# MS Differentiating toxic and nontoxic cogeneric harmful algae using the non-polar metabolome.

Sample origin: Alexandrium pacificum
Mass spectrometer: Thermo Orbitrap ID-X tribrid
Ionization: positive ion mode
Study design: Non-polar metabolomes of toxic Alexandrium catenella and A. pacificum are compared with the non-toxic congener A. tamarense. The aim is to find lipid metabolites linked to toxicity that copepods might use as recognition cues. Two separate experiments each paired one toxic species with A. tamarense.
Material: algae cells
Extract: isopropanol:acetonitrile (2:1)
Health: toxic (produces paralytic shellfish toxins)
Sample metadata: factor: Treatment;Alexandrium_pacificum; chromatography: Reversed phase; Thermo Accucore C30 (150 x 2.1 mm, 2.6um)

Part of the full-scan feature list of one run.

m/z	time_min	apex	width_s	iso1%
1056.786	5.23	3.5e6	4	71
720.662	5.23	1.4e6	8	-
734.677	5.23	6.6e5	8	-
884.661	5.23	5.2e5	5	67
678.614	5.24	2.0e6	7	46
566.514	5.24	1.1e6	5	34
655.539	5.25	3.0e6	7	43
607.541	5.25	2.9e6	6	-
624.640	5.25	2.3e6	4	39
638.656	5.25	1.8e6	4	43
567.438	5.25	1.7e6	6	39
966.682	5.25	1.3e6	24	-
582.593	5.25	9.3e5	5	32
543.438	5.25	5.2e5	4	34
590.514	5.26	4.4e6	12	45
538.483	5.26	2.0e6	4	41
521.456	5.26	1.5e6	4	39
900.672	5.26	9.9e5	6	56
681.468	5.26	8.5e5	5	57
1080.786	5.26	8.1e5	5	67
293.248	5.26	7.4e5	4	19
794.591	5.26	6.3e5	3	70
1094.802	5.26	5.7e5	6	83
864.635	5.26	5.5e5	6	51
1010.708	5.27	2.3e6	4	70
257.190	5.27	2.0e6	4	17
239.179	5.27	1.6e6	4	15
313.274	5.27	1.4e6	4	21
1199.016	5.27	1.3e6	4	101
629.454	5.27	1.2e6	4	41
874.677	5.27	7.0e5	4	58
652.532	5.27	6.1e5	5	39
636.556	5.28	3.2e6	6	34
624.556	5.28	2.2e6	4	38
578.514	5.28	1.6e6	5	34
335.258	5.28	1.2e6	5	25
967.685	5.28	9.8e5	23	27
799.605	5.30	7.8e5	5	68
908.530	5.30	3.3e6	4	-
721.665	5.30	6.4e5	9	-
